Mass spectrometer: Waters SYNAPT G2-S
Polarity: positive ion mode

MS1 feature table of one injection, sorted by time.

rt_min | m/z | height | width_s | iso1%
17.20 | 207.150 | 5.6e2 | 49 | -
17.20 | 813.613 | 5.1e2 | 37 | -
17.20 | 208.133 | 4.6e2 | 37 | -
17.20 | 790.644 | 4.3e2 | 53 | -
17.20 | 272.258 | 3.8e2 | 20 | -
17.26 | 305.185 | 6.1e2 | 189 | -
17.26 | 445.262 | 5.6e2 | 198 | -
17.26 | 496.416 | 4.8e2 | 24 | -
17.26 | 358.044 | 4.3e2 | 66 | -
17.26 | 181.108 | 4.3e2 | 66 | -
17.34 | 236.166 | 6.8e2 | 36 | -
17.34 | 784.487 | 4.8e2 | 32 | -
17.34 | 845.680 | 4.6e2 | 22 | -
17.34 | 694.184 | 4.3e2 | 29 | -
17.34 | 324.230 | 4.2e2 | 53 | -
17.34 | 638.602 | 3.6e2 | 32 | -
17.40 | 628.498 | 6.1e2 | 118 | -
17.40 | 693.170 | 5.7e2 | 37 | -
17.40 | 370.386 | 3.9e2 | 29 | -
17.48 | 198.186 | 6.4e2 | 83 | -
17.48 | 409.283 | 4.1e2 | 49 | -
17.54 | 354.284 | 7.0e2 | 208 | -
17.54 | 149.060 | 5.6e2 | 205 | -
17.54 | 253.193 | 5.6e2 | 32 | -
17.62 | 672.525 | 6.3e2 | 95 | -
17.62 | 282.279 | 5.3e2 | 258 | -
17.62 | 254.139 | 5.2e2 | 46 | -
17.68 | 170.133 | 6.1e2 | 24 | -
17.68 | 752.637 | 6.0e2 | 78 | -
17.68 | 796.725 | 5.3e2 | 37 | -
17.68 | 383.140 | 5.2e2 | 74 | -
17.68 | 207.147 | 4.5e2 | 44 | -
17.68 | 839.632 | 4.3e2 | 32 | -
17.68 | 782.145 | 3.3e2 | 20 | -
17.74 | 690.197 | 6.9e2 | 242 | -
17.74 | 170.117 | 6.9e2 | 169 | -
17.74 | 175.133 | 6.8e2 | 242 | -
17.74 | 262.179 | 6.1e2 | 255 | -
17.74 | 225.161 | 5.9e2 | 107 | -
17.74 | 298.077 | 5.5e2 | 37 | -
17.74 | 506.104 | 5.3e2 | 54 | -
17.74 | 590.423 | 5.1e2 | 46 | -
17.74 | 118.065 | 4.7e2 | 184 | -
17.82 | 817.651 | 6.8e2 | 24 | -
17.82 | 401.236 | 6.6e2 | 147 | -
17.82 | 418.034 | 6.5e2 | 165 | -
17.82 | 760.577 | 6.4e2 | 66 | -
17.82 | 311.265 | 5.2e2 | 34 | -
17.82 | 180.102 | 5.2e2 | 201 | -
17.82 | 745.553 | 4.9e2 | 37 | -
17.82 | 601.468 | 4.8e2 | 62 | -
17.82 | 271.154 | 4.3e2 | 57 | -
17.82 | 737.637 | 3.9e2 | 41 | -
17.82 | 254.248 | 3.9e2 | 29 | -
17.82 | 482.403 | 3.8e2 | 37 | -
17.88 | 803.651 | 6.9e2 | 57 | -
17.88 | 693.182 | 6.7e2 | 25 | -
17.88 | 526.428 | 6.0e2 | 103 | -
17.88 | 793.677 | 5.6e2 | 25 | -
17.88 | 841.652 | 5.3e2 | 46 | -
17.88 | 599.501 | 4.8e2 | 17 | -
17.88 | 604.534 | 4.6e2 | 49 | -
17.96 | 325.329 | 6.7e2 | 152 | -
17.96 | 282.206 | 6.2e2 | 118 | -
17.96 | 111.092 | 5.7e2 | 86 | -
17.96 | 298.046 | 3.8e2 | 41 | -
18.02 | 270.316 | 6.0e2 | 37 | -
18.02 | 210.169 | 5.2e2 | 24 | -
18.02 | 752.646 | 4.8e2 | 20 | -
18.02 | 162.091 | 4.7e2 | 115 | -
18.10 | 281.188 | 7.0e2 | 160 | -
18.10 | 570.457 | 5.5e2 | 20 | -
18.10 | 285.290 | 5.5e2 | 102 | -
18.10 | 284.025 | 5.2e2 | 95 | -
18.10 | 194.117 | 4.6e2 | 83 | -
18.10 | 700.560 | 4.1e2 | 57 | -
18.10 | 540.157 | 4.0e2 | 44 | -
18.16 | 579.534 | 5.0e2 | 74 | -
18.16 | 773.580 | 4.3e2 | 37 | -
18.16 | 314.280 | 3.4e2 | 32 | -
18.22 | 439.197 | 6.8e2 | 41 | -
18.22 | 614.482 | 6.0e2 | 176 | -
18.22 | 235.181 | 5.5e2 | 128 | -
18.22 | 344.017 | 5.4e2 | 45 | -
18.22 | 154.123 | 4.9e2 | 111 | -
18.22 | 835.589 | 4.4e2 | 24 | -
18.22 | 255.232 | 4.2e2 | 49 | -
18.22 | 223.180 | 3.9e2 | 32 | -
18.30 | 313.321 | 6.8e2 | 144 | -
18.30 | 330.316 | 5.3e2 | 36 | -
18.30 | 288.290 | 4.5e2 | 34 | -
18.30 | 570.593 | 4.3e2 | 44 | -
18.30 | 653.413 | 4.2e2 | 29 | -
18.30 | 191.001 | 4.0e2 | 53 | -
18.36 | 526.431 | 6.2e2 | 25 | -
18.36 | 373.062 | 5.4e2 | 172 | -
18.36 | 344.297 | 5.2e2 | 41 | -
18.36 | 503.306 | 5.2e2 | 25 | -
18.36 | 149.096 | 5.1e2 | 83 | -
18.36 | 818.666 | 5.1e2 | 57 | -
18.36 | 640.532 | 4.2e2 | 45 | -
18.44 | 236.201 | 5.9e2 | 86 | -
18.44 | 168.113 | 5.8e2 | 57 | -
18.44 | 250.180 | 5.8e2 | 24 | -
18.44 | 445.118 | 4.7e2 | 50 | -
18.50 | 764.540 | 6.9e2 | 29 | -
18.50 | 224.060 | 5.8e2 | 90 | -
18.50 | 147.066 | 5.5e2 | 226 | -
18.50 | 208.133 | 5.1e2 | 37 | -
18.50 | 202.180 | 5.0e2 | 205 | -
18.50 | 181.158 | 4.6e2 | 65 | -
18.50 | 228.232 | 4.5e2 | 74 | -
18.50 | 658.504 | 4.2e2 | 20 | -
18.50 | 787.614 | 4.0e2 | 37 | -
18.50 | 446.083 | 4.0e2 | 57 | -
18.50 | 282.994 | 3.9e2 | 32 | -
18.50 | 612.501 | 3.3e2 | 29 | -
18.58 | 432.088 | 6.7e2 | 42 | -
18.58 | 696.434 | 5.7e2 | 233 | -
18.58 | 688.518 | 5.3e2 | 95 | -
18.58 | 457.301 | 5.0e2 | 62 | -
18.58 | 174.091 | 4.0e2 | 61 | -
18.58 | 500.156 | 3.4e2 | 29 | -
18.64 | 669.622 | 5.1e2 | 53 | -
18.64 | 379.191 | 4.9e2 | 25 | -
18.64 | 825.770 | 4.5e2 | 25 | -
18.64 | 793.673 | 3.8e2 | 20 | -
18.70 | 459.277 | 6.8e2 | 213 | -
18.70 | 290.175 | 6.2e2 | 127 | -
18.70 | 324.201 | 5.8e2 | 34 | -
18.70 | 376.258 | 5.0e2 | 95 | -
18.70 | 391.340 | 4.6e2 | 91 | -
18.70 | 790.591 | 3.8e2 | 42 | -
18.78 | 815.650 | 6.4e2 | 65 | -
18.78 | 167.118 | 6.1e2 | 74 | -
18.78 | 207.149 | 4.6e2 | 61 | -
18.78 | 272.258 | 4.4e2 | 34 | -
18.78 | 477.300 | 4.0e2 | 37 | -
18.78 | 838.777 | 4.0e2 | 29 | -
18.78 | 226.217 | 3.8e2 | 32 | -
18.84 | 816.650 | 6.2e2 | 49 | -
18.84 | 764.531 | 5.9e2 | 66 | -
18.84 | 370.386 | 4.5e2 | 57 | -
18.84 | 284.026 | 4.4e2 | 45 | -
18.84 | 137.107 | 4.4e2 | 41 | -
18.84 | 109.102 | 4.1e2 | 36 | -
18.84 | 255.232 | 3.8e2 | 37 | -
18.84 | 684.557 | 3.4e2 | 45 | -
18.92 | 522.589 | 6.2e2 | 32 | -
18.92 | 686.543 | 4.9e2 | 42 | -
18.92 | 178.143 | 4.6e2 | 49 | -
18.92 | 551.326 | 4.2e2 | 66 | -
18.98 | 221.138 | 5.3e2 | 172 | -
18.98 | 208.133 | 4.3e2 | 61 | -
18.98 | 824.776 | 4.1e2 | 36 | -
18.98 | 768.706 | 3.4e2 | 32 | -
19.06 | 841.663 | 6.3e2 | 45 | -
19.06 | 829.670 | 5.4e2 | 37 | -
19.06 | 236.164 | 5.4e2 | 86 | -
19.06 | 752.641 | 4.2e2 | 29 | -
19.06 | 601.515 | 4.0e2 | 20 | -
19.06 | 832.632 | 3.3e2 | 41 | -
19.12 | 540.445 | 6.3e2 | 98 | -
19.12 | 355.217 | 6.0e2 | 49 | -
19.12 | 759.570 | 5.8e2 | 45 | -
19.12 | 251.176 | 5.6e2 | 29 | -
19.12 | 836.768 | 5.6e2 | 106 | -
19.12 | 253.192 | 5.6e2 | 83 | -
19.12 | 170.128 | 4.0e2 | 34 | -
19.12 | 105.033 | 3.6e2 | 24 | -
19.18 | 297.298 | 5.9e2 | 147 | -
19.18 | 103.076 | 5.8e2 | 226 | -
19.18 | 577.368 | 5.6e2 | 62 | -
19.18 | 740.458 | 5.0e2 | 159 | -
19.18 | 270.314 | 4.9e2 | 120 | -
19.18 | 125.060 | 3.9e2 | 41 | -
19.26 | 763.228 | 5.8e2 | 34 | -
19.26 | 343.992 | 5.8e2 | 213 | -
19.26 | 428.373 | 5.6e2 | 54 | -
19.26 | 564.602 | 5.2e2 | 49 | -
19.26 | 496.419 | 5.0e2 | 74 | -
19.26 | 278.176 | 4.5e2 | 41 | -
19.26 | 539.343 | 3.6e2 | 25 | -
19.32 | 808.736 | 6.5e2 | 86 | -
19.32 | 250.190 | 6.5e2 | 45 | -
19.32 | 391.339 | 5.7e2 | 25 | -
19.32 | 838.781 | 4.5e2 | 32 | -
19.40 | 764.209 | 5.9e2 | 111 | -
19.40 | 127.073 | 4.7e2 | 66 | -
19.40 | 344.014 | 4.0e2 | 54 | -
19.40 | 834.747 | 3.9e2 | 32 | -
19.46 | 225.160 | 5.5e2 | 93 | -
19.46 | 760.568 | 5.4e2 | 74 | -
19.54 | 328.203 | 6.9e2 | 41 | -
19.54 | 239.145 | 6.1e2 | 29 | -
19.54 | 570.456 | 6.0e2 | 81 | -
19.54 | 402.408 | 4.8e2 | 103 | -
19.54 | 838.234 | 4.7e2 | 115 | -
19.54 | 487.512 | 4.5e2 | 45 | -
19.54 | 753.472 | 4.3e2 | 25 | -
